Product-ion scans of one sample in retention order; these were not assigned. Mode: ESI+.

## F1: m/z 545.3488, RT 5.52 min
(237.2412; 18)
(299.1379; 32)
(346.8408; 15)
(424.1691; 25)
(455.2795; 12)
(471.2337; 33)
(487.3274; 15)
(499.2715; 24)
(509.5797; 69)
(527.4326; 100)

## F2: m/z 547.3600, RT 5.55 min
(284.9126; 18)
(448.8593; 52)
(462.0632; 9)
(487.1721; 79)
(488.3484; 22)
(511.4633; 15)
(529.2025; 86)
(530.2391; 100)
(530.9584; 12)
(538.8329; 21)

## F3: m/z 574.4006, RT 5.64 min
(476.2247; 35)
(487.4278; 65)
(488.3978; 59)
(489.4171; 32)
(514.1844; 33)
(516.3514; 47)
(555.3696; 47)
(556.4513; 100)
(557.3976; 85)
(565.3173; 43)

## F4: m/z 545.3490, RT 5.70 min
(121.0284; 35)
(153.9965; 20)
(165.0792; 32)
(184.0112; 100)
(185.2133; 40)
(268.9699; 16)
(301.2734; 25)
(457.3544; 23)
(485.3794; 24)
(527.2916; 79)

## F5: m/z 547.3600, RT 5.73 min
(284.9106; 18)
(341.3996; 10)
(449.0906; 13)
(487.2240; 81)
(488.2957; 33)
(489.2136; 9)
(503.2457; 12)
(529.3725; 75)
(530.4012; 100)
(538.4697; 32)

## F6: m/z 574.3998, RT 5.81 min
(487.3278; 42)
(488.3116; 22)
(497.3646; 15)
(516.4237; 15)
(524.7197; 30)
(542.3254; 16)
(555.5632; 26)
(556.4609; 100)
(557.4446; 62)
(565.7461; 18)

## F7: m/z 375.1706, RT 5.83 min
(263.0465; 44)
(319.1089; 100)
(375.1718; 64)

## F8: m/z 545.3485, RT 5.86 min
(125.0518; 10)
(411.3149; 18)
(421.1084; 10)
(427.1855; 10)
(460.3805; 11)
(485.1606; 16)
(487.3651; 12)
(503.2686; 11)
(526.4194; 77)
(527.4034; 100)

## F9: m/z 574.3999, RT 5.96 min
(385.2730; 12)
(431.1951; 21)
(469.2789; 16)
(487.2113; 100)
(488.3201; 44)
(528.5166; 15)
(539.5473; 18)
(555.3336; 14)
(556.4528; 27)
(557.3315; 22)

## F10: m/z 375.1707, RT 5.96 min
(263.0467; 45)
(319.1091; 100)
(375.1721; 64)

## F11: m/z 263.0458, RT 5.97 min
(137.0770; 7)
(138.1016; 10)
(148.9938; 6)
(165.1244; 6)
(183.0485; 7)
(203.1340; 8)
(217.1790; 19)
(219.2660; 7)
(245.1942; 100)
(245.9865; 7)

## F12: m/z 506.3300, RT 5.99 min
(146.9821; 6)
(184.0718; 3)
(263.0398; 3)
(375.1714; 6)
(376.1745; 35)
(377.1780; 59)
(431.2202; 5)
(432.2364; 33)
(433.2404; 100)
(489.3035; 82)

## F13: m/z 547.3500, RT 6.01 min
(411.2289; 11)
(459.4273; 10)
(473.2912; 6)
(487.2299; 100)
(488.3256; 25)
(493.5231; 9)
(515.1580; 7)
(529.4183; 43)
(530.3972; 29)
(538.1532; 21)

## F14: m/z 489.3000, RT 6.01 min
(133.0858; 6)
(278.2196; 4)
(320.1124; 12)
(321.1157; 13)
(360.2077; 6)
(375.1715; 13)
(376.1752; 60)
(377.1783; 100)
(432.2370; 6)
(433.2406; 22)

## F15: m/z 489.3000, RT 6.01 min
(376.0906; 8)
(377.0799; 14)
(431.1931; 3)
(432.1816; 32)
(433.1415; 100)
(471.3467; 3)
(472.2375; 19)
(489.3055; 2)

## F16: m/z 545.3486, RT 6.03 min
(184.0975; 14)
(194.9860; 18)
(267.0995; 11)
(383.3512; 18)
(476.9591; 21)
(483.0961; 9)
(484.2847; 17)
(503.8351; 23)
(526.4207; 20)
(527.3033; 100)

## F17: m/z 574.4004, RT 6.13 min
(94.1313; 81)
(106.9854; 77)
(136.1732; 91)
(159.1357; 81)
(188.0460; 88)
(205.2072; 100)
(269.8379; 88)
(370.3768; 81)

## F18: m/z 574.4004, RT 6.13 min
(476.4833; 14)
(481.2166; 51)
(511.1742; 20)
(514.1828; 22)
(516.3220; 20)
(520.4130; 21)
(539.3285; 18)
(555.3458; 46)
(556.3137; 100)
(557.3296; 61)

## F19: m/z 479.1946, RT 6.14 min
(192.9673; 2)
(339.0709; 13)
(366.9866; 3)
(369.1005; 5)
(391.0469; 3)
(423.0534; 100)
(424.0011; 3)
(447.0825; 22)
(461.1587; 3)

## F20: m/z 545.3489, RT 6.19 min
(184.0102; 12)
(209.2176; 10)
(355.2683; 9)
(484.2100; 100)
(485.2502; 33)
(487.2888; 23)
(489.0187; 20)
(526.5491; 15)
(527.4432; 96)
(528.2169; 34)

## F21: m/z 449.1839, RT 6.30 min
(146.9747; 10)
(164.9556; 4)
(243.0092; 100)
(393.1069; 4)
(417.1325; 29)
(431.3446; 5)

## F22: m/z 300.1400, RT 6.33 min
(170.9579; 10)
(212.2422; 9)
(240.1795; 17)
(241.2747; 14)
(254.2644; 21)
(258.1359; 12)
(264.3056; 22)
(282.1799; 100)
(283.1675; 82)
(285.8778; 12)

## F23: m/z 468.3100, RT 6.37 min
(104.0318; 14)
(184.0164; 28)
(450.2440; 100)
(451.2766; 5)

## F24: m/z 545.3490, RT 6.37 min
(99.0418; 7)
(105.1408; 8)
(136.8362; 9)
(140.0340; 9)
(184.0727; 100)
(185.0765; 14)
(220.7607; 10)
(250.8935; 11)
(328.3124; 9)
(519.4146; 9)

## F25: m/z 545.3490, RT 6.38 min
(184.0493; 18)
(485.2521; 8)
(486.2092; 7)
(487.1906; 13)
(489.1942; 7)
(509.2649; 9)
(513.2629; 8)
(526.4981; 19)
(527.3113; 100)
(528.2479; 17)

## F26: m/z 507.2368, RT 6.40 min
(365.2024; 10)
(371.2328; 21)
(414.8513; 21)
(447.3784; 15)
(448.9846; 13)
(470.4249; 21)
(471.3546; 24)
(488.3607; 42)
(489.2871; 100)
(490.2600; 16)

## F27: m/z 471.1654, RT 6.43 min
(353.1798; 23)
(368.2643; 11)
(416.2845; 14)
(425.3092; 16)
(427.3337; 11)
(434.3069; 100)
(435.2942; 57)
(452.2601; 64)
(453.2839; 73)
(462.0530; 36)

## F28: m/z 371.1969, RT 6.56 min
(83.0941; 6)
(101.0648; 5)
(158.9300; 50)
(164.9324; 10)
(211.0648; 6)
(214.9962; 100)
(268.1990; 4)
(271.1486; 2)
(315.1434; 7)
(353.2799; 3)

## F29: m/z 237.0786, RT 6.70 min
(104.0838; 48)
(159.0198; 8)
(171.0159; 14)
(179.0795; 7)
(180.9408; 11)
(191.2381; 8)
(193.1230; 10)
(195.1259; 9)
(209.0435; 7)
(219.0715; 100)

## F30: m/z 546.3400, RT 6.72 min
(104.1067; 45)
(105.1100; 15)
(184.0730; 100)
(185.0766; 35)
(186.0776; 25)
(528.3354; 13)
(546.3450; 61)

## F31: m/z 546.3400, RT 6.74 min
(183.9628; 28)
(184.9667; 9)
(185.9900; 5)
(403.1115; 2)
(526.2670; 3)
(527.2538; 51)
(528.2444; 100)
(529.2532; 77)

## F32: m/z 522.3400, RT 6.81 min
(184.0504; 23)
(185.0431; 11)
(186.0407; 5)
(457.4490; 2)
(458.4278; 2)
(485.3968; 4)
(486.4233; 4)
(502.3383; 4)
(503.4164; 32)
(504.3439; 100)

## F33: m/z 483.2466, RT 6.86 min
(104.1067; 25)
(105.1101; 2)
(146.9816; 21)
(184.0730; 62)
(185.0766; 5)
(337.2732; 12)
(439.2215; 3)
(464.3129; 6)
(465.3169; 2)
(483.2472; 100)

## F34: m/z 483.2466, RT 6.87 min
(104.0657; 13)
(146.9172; 8)
(184.0376; 33)
(185.0972; 4)
(337.3474; 7)
(359.2512; 10)
(439.2977; 5)
(464.3018; 100)
(465.2961; 52)

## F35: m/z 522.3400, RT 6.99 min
(184.0420; 12)
(185.0344; 6)
(186.0459; 4)
(461.1942; 11)
(486.4335; 2)
(502.3472; 3)
(504.3116; 100)

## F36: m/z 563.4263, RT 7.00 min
(247.1666; 12)
(339.2501; 100)
(563.4276; 31)

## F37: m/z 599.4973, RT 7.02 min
(104.9919; 11)
(180.0333; 10)
(184.0741; 12)
(273.1796; 100)
(318.2150; 10)
(319.2203; 19)
(375.1836; 32)
(394.4238; 10)
(451.7813; 10)
(581.3544; 13)

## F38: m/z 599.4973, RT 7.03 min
(273.1178; 27)
(319.1014; 14)
(375.1112; 38)
(469.2260; 15)
(514.2056; 12)
(539.2948; 13)
(541.2905; 26)
(580.5762; 18)
(581.3317; 100)
(582.3146; 31)

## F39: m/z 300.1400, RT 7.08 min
(152.0756; 29)
(183.0497; 16)
(197.2271; 18)
(200.1991; 14)
(212.1283; 34)
(240.1678; 24)
(256.1862; 23)
(272.0703; 26)
(282.2624; 100)
(283.1986; 98)

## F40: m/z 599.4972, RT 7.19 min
(184.0913; 4)
(375.0927; 7)
(469.2768; 4)
(470.1692; 100)
(517.3324; 3)
(525.3495; 5)
(526.1846; 38)
(541.4219; 3)
(581.3041; 21)
(582.3625; 9)

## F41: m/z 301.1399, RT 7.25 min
(203.1296; 2)
(240.2760; 100)
(241.1689; 3)
(283.2372; 16)
(284.2315; 3)

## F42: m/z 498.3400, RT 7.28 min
(104.1066; 5)
(184.0731; 100)
(185.0767; 42)
(186.0775; 33)
(480.3351; 3)
(498.3443; 3)

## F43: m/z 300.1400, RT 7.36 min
(166.0888; 7)
(167.9160; 15)
(189.1120; 10)
(196.0819; 10)
(240.0221; 13)
(254.2983; 36)
(264.3247; 27)
(282.1669; 60)
(283.1582; 48)
(300.1430; 100)

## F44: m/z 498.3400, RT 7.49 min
(104.1067; 41)
(105.1100; 13)
(184.0731; 100)
(185.0768; 37)
(186.0775; 24)
(315.2803; 2)
(479.3307; 2)
(480.3345; 9)
(498.3452; 25)

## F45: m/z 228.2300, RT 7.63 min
(102.0946; 33)
(108.9782; 14)
(114.1056; 12)
(169.1433; 22)
(170.1884; 50)
(175.1382; 31)
(192.1456; 13)
(193.0968; 57)
(210.0984; 94)
(211.0910; 100)

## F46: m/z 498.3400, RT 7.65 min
(104.1067; 47)
(105.1099; 15)
(106.1104; 2)
(184.0730; 100)
(185.0767; 42)
(186.0775; 33)
(315.2783; 2)
(480.3341; 11)
(498.3447; 34)

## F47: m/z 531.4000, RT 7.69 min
(104.1067; 48)
(105.1100; 17)
(184.0731; 100)
(185.0767; 41)
(186.0776; 28)
(348.3399; 2)
(513.3932; 16)
(531.4038; 69)

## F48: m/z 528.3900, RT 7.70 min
(100.0546; 8)
(104.1068; 44)
(135.1419; 6)
(184.0730; 100)
(240.9009; 7)
(284.7128; 7)
(335.8879; 6)
(458.4258; 7)
(518.5585; 8)
(524.1614; 8)

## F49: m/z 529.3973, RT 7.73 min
(104.1067; 40)
(105.1099; 10)
(184.0731; 100)
(185.0768; 23)
(347.3363; 3)
(512.3912; 11)

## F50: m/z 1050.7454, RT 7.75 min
(104.1068; 56)
(124.9997; 3)
(184.0732; 100)
(258.1100; 3)
(504.3453; 9)
(511.3886; 9)
(522.3557; 47)
(523.3585; 8)
(529.3990; 49)
(530.4017; 7)

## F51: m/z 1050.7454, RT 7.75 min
(504.3373; 17)
(511.3407; 18)
(522.3489; 100)
(523.2996; 2)
(528.5636; 5)
(529.3883; 99)
(536.3474; 7)
(543.4123; 7)
(625.4080; 27)
(632.4609; 27)

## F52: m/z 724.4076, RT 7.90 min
(438.1824; 9)
(581.0200; 9)
(603.3464; 15)
(637.4966; 43)
(638.3638; 100)
(658.9222; 11)
(669.6497; 13)
(691.0325; 10)
(706.5729; 17)
(707.5225; 11)

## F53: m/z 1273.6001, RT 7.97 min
(469.0638; 3)
(525.0708; 14)
(581.1451; 42)
(637.1882; 100)

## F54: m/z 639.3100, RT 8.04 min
(337.0235; 3)
(338.0261; 3)
(393.0866; 4)
(394.0893; 8)
(395.0903; 8)
(526.1831; 13)
(527.1855; 28)
(582.2450; 22)
(583.2477; 100)
(639.3109; 17)

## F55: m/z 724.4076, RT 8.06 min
(476.2981; 43)
(574.3906; 100)
(617.9986; 27)
(637.4230; 74)
(638.2811; 62)
(665.2234; 43)
(691.7790; 29)
(705.8665; 34)
(706.7134; 35)
(707.5172; 51)

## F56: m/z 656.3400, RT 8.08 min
(98.8529; 68)
(105.0282; 67)
(143.8124; 66)
(163.8018; 66)
(173.0197; 83)
(181.8204; 71)
(352.2394; 65)
(409.9527; 72)
(423.3835; 81)
(600.2582; 100)

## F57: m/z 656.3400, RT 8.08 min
(375.0384; 2)
(571.2013; 5)
(597.2772; 3)
(600.2717; 4)
(637.2831; 2)
(639.1420; 100)

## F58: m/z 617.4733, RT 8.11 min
(335.3283; 1)
(337.2405; 36)
(338.2538; 1)
(339.2576; 12)
(532.3378; 1)
(599.4474; 2)
(617.4752; 100)

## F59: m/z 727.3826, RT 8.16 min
(108.1185; 4)
(199.9134; 4)
(369.1823; 28)
(397.8076; 4)
(556.2827; 5)
(557.2021; 14)
(572.2038; 3)
(613.2671; 69)
(669.3308; 100)
(727.3859; 5)

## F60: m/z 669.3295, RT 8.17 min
(181.0260; 17)
(245.0936; 7)
(283.1091; 10)
(313.1198; 28)
(369.1823; 100)
(383.1979; 3)
(501.1436; 4)
(557.2061; 51)
(613.2682; 100)
(669.3311; 51)

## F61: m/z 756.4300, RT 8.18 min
(97.0017; 3)
(326.9254; 3)
(369.1823; 13)
(444.5124; 3)
(505.8822; 4)
(557.2050; 10)
(580.1029; 3)
(613.2686; 46)
(669.3311; 100)
(705.3779; 3)

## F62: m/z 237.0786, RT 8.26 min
(104.0244; 18)
(109.0928; 11)
(111.0980; 7)
(150.9652; 7)
(155.0022; 5)
(163.1022; 7)
(177.2238; 8)
(191.1428; 14)
(201.1927; 11)
(219.1189; 100)

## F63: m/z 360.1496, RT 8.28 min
(132.1165; 7)
(228.0702; 7)
(255.1978; 11)
(283.1456; 68)
(298.0777; 6)
(299.2110; 7)
(311.0717; 8)
(320.2505; 10)
(342.3540; 25)
(343.2491; 100)

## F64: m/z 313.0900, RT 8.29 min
(207.0324; 22)
(209.0286; 40)
(224.0272; 20)
(225.0276; 44)
(225.0412; 51)
(226.0430; 46)
(227.0394; 100)
(241.0377; 29)
(242.0380; 23)
(243.0343; 57)

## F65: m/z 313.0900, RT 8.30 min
(89.0362; 21)
(207.0436; 29)
(208.2159; 24)
(209.0245; 86)
(211.1418; 18)
(222.8932; 27)
(224.9697; 100)
(226.9997; 51)
(271.1214; 24)
(295.2773; 44)

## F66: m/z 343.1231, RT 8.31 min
(211.0928; 10)
(221.0257; 7)
(223.0238; 9)
(226.9880; 6)
(227.7403; 8)
(240.2315; 17)
(262.8875; 100)
(282.2432; 41)
(325.2458; 8)

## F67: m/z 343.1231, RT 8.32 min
(211.0165; 18)
(240.2961; 28)
(255.1595; 33)
(265.2805; 17)
(282.2359; 58)
(283.1707; 15)
(285.0756; 16)
(297.1525; 24)
(301.0888; 43)
(325.1509; 100)

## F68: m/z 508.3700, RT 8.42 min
(104.0009; 100)
(184.0050; 12)
(283.0966; 3)
(431.2238; 5)
(448.3381; 4)
(449.2872; 9)
(472.4366; 3)
(489.2900; 4)
(490.2832; 28)
(491.3543; 3)

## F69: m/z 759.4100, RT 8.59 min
(184.0731; 22)
(241.0622; 6)
(245.0940; 9)
(283.2619; 9)
(301.1560; 4)
(371.1979; 6)
(401.2083; 100)
(639.4622; 3)
(661.4373; 10)
(701.3566; 52)

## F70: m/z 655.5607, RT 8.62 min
(104.9922; 10)
(301.1445; 7)
(301.2110; 100)
(328.8338; 25)
(369.1851; 6)
(375.1821; 36)
(377.1984; 17)
(543.1894; 18)
(573.4159; 7)
(599.2530; 14)

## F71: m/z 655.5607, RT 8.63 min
(301.0671; 62)
(373.1608; 9)
(375.0746; 56)
(377.1671; 17)
(573.4330; 26)
(595.2245; 9)
(597.1887; 15)
(599.1719; 100)
(637.2487; 24)
(638.2493; 56)

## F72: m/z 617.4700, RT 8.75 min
(335.1519; 5)
(336.2032; 2)
(337.1674; 100)
(338.1219; 2)
(339.1788; 43)
(599.4022; 5)

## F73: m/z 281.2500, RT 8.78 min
(97.0960; 7)
(111.0459; 6)
(155.0084; 11)
(165.1131; 7)
(179.1319; 6)
(197.0725; 8)
(207.0998; 7)
(221.1497; 7)
(245.1903; 39)
(263.1943; 100)

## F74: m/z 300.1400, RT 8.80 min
(96.9908; 16)
(183.0563; 14)
(185.2362; 16)
(206.2176; 13)
(218.2578; 10)
(246.1612; 26)
(252.1865; 10)
(258.1807; 14)
(264.2546; 100)
(272.7584; 17)

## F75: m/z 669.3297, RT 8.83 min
(181.0261; 18)
(245.0937; 8)
(283.1091; 12)
(313.1198; 30)
(369.1825; 100)
(383.1979; 4)
(501.1436; 4)
(557.2063; 55)
(613.2685; 99)
(669.3314; 48)

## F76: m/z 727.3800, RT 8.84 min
(467.3027; 24)
(629.3748; 37)
(642.3481; 44)
(660.6728; 21)
(667.4419; 36)
(668.5848; 42)
(669.4264; 100)
(683.3777; 24)
(691.4470; 29)
(709.5311; 74)

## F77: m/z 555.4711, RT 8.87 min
(100.9454; 28)
(123.0427; 35)
(149.0906; 25)
(151.1731; 29)
(160.8299; 28)
(431.2155; 26)
(464.0702; 27)
(510.3455; 70)
(514.9548; 24)
(538.3721; 100)

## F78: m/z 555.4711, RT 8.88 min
(425.3479; 24)
(481.3453; 14)
(495.2703; 20)
(497.2797; 27)
(519.4331; 21)
(520.4672; 16)
(523.3115; 16)
(537.3375; 100)
(538.3490; 77)
(546.9161; 30)

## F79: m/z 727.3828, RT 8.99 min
(331.2337; 21)
(499.3358; 20)
(579.2711; 27)
(597.4252; 42)
(629.3799; 20)
(642.2325; 50)
(669.2742; 98)
(691.5787; 33)
(709.4034; 100)
(710.5466; 36)

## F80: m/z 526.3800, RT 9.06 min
(104.1067; 44)
(105.1099; 13)
(184.0731; 100)
(185.0767; 40)
(186.0775; 29)
(343.3108; 2)
(508.3654; 14)
(526.3763; 37)

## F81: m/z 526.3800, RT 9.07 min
(184.0445; 22)
(185.0392; 8)
(186.0590; 5)
(506.3801; 5)
(507.4009; 27)
(508.3651; 100)

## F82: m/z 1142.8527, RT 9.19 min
(487.3100; 15)
(524.4090; 20)
(546.2847; 100)
(684.1989; 11)
(765.3693; 8)
(903.5300; 9)
(1022.5419; 10)
(1039.6962; 10)
(1124.5927; 22)
(1125.6023; 33)

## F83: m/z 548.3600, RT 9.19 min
(104.1067; 37)
(105.1100; 10)
(146.9817; 9)
(343.3119; 5)
(488.2825; 22)
(489.2851; 100)
(548.3638; 5)

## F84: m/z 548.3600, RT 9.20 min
(487.2858; 2)
(488.2003; 28)
(489.1946; 100)
(529.3448; 3)
(530.2834; 8)
(531.2598; 3)

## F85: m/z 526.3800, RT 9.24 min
(104.1067; 44)
(105.1100; 13)
(184.0730; 100)
(185.0766; 40)
(186.0775; 27)
(343.3098; 2)
(508.3646; 12)
(526.3762; 34)

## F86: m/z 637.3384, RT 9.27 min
(165.0311; 13)
(241.0625; 7)
(297.1248; 11)
(353.1875; 96)
(393.0862; 10)
(525.1656; 16)
(525.2286; 19)
(581.2190; 30)
(581.2897; 79)
(637.3425; 100)

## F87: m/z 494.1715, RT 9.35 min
(325.2497; 9)
(385.2454; 8)
(433.3661; 8)
(434.1235; 21)
(436.1252; 11)
(458.3865; 15)
(475.5087; 80)
(476.3183; 100)
(477.2948; 44)
(485.4998; 32)

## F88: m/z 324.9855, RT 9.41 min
(97.0853; 9)
(168.9975; 9)
(193.0556; 12)
(208.0841; 9)
(264.1905; 9)
(265.2744; 13)
(279.2844; 12)
(289.3620; 22)
(291.2181; 7)
(307.2485; 100)

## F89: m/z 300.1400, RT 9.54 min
(111.0741; 19)
(141.9951; 15)
(212.2068; 13)
(223.1514; 19)
(240.1665; 41)
(258.1761; 17)
(264.2284; 25)
(265.2036; 14)
(282.1662; 100)
(283.1126; 97)

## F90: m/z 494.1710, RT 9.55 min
(283.3430; 6)
(325.3003; 6)
(409.1395; 5)
(434.2448; 7)
(437.3646; 6)
(450.3230; 13)
(459.2812; 8)
(475.5550; 22)
(476.3297; 68)
(477.3646; 100)

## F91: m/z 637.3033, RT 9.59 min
(306.8914; 3)
(336.9192; 19)
(363.0390; 4)
(371.1312; 2)
(392.9580; 56)
(412.9503; 7)
(449.0974; 5)
(469.0264; 12)
(525.0742; 21)
(581.1165; 100)

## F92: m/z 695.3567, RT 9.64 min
(365.0846; 22)
(407.2021; 28)
(457.2247; 47)
(597.4348; 41)
(610.4478; 21)
(621.4426; 23)
(635.2960; 47)
(637.3847; 60)
(677.3831; 100)
(678.4535; 50)

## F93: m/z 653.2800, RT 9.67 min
(329.1100; 3)
(369.1873; 21)
(385.1455; 3)
(447.1742; 6)
(541.1519; 11)
(597.2178; 100)

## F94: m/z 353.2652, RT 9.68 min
(109.0443; 36)
(123.0728; 38)
(150.9871; 45)
(165.2024; 35)
(193.2368; 42)
(230.0688; 84)
(265.0659; 26)
(293.1814; 29)
(317.2051; 46)
(335.1765; 100)

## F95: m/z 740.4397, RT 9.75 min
(108.0098; 4)
(156.9682; 5)
(181.0249; 7)
(184.0730; 19)
(256.2096; 4)
(299.8334; 4)
(369.1823; 100)
(447.1685; 33)
(621.3102; 8)
(653.3336; 6)

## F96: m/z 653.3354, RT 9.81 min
(147.1165; 3)
(181.0260; 24)
(267.1511; 3)
(353.1880; 3)
(369.1823; 100)
(447.1691; 33)
(541.1594; 6)
(597.2174; 12)
(621.3094; 7)
(653.3401; 15)

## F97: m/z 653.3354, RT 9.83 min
(369.0831; 100)
(447.0782; 28)
(597.1445; 29)
(621.2314; 3)

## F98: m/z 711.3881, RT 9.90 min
(193.8646; 3)
(276.1358; 3)
(369.1825; 100)
(371.1665; 4)
(447.1686; 27)
(541.2939; 4)
(621.3032; 3)
(653.3369; 7)
(701.2714; 3)
(702.6587; 3)

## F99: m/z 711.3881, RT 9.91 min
(369.1696; 19)
(447.0959; 4)
(625.9301; 7)
(637.3056; 3)
(651.0439; 5)
(652.3045; 12)
(653.2140; 100)
(693.1613; 6)
(694.1801; 4)
(711.3848; 10)

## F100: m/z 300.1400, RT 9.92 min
(206.8324; 10)
(210.2373; 9)
(213.1336; 8)
(215.9504; 8)
(218.2072; 9)
(240.0513; 25)
(242.1687; 17)
(264.3201; 13)
(281.8155; 23)
(283.3465; 100)

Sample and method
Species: Homo sapiens
MS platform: LTQ Velos ETD
Study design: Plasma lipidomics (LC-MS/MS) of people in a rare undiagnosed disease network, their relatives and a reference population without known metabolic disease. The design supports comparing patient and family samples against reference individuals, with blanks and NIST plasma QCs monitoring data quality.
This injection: clinical group: undiagnosed disease network participant (proband or relative); method: LC-MS/MS lipidomics positive mode; material: blood plasma
Study: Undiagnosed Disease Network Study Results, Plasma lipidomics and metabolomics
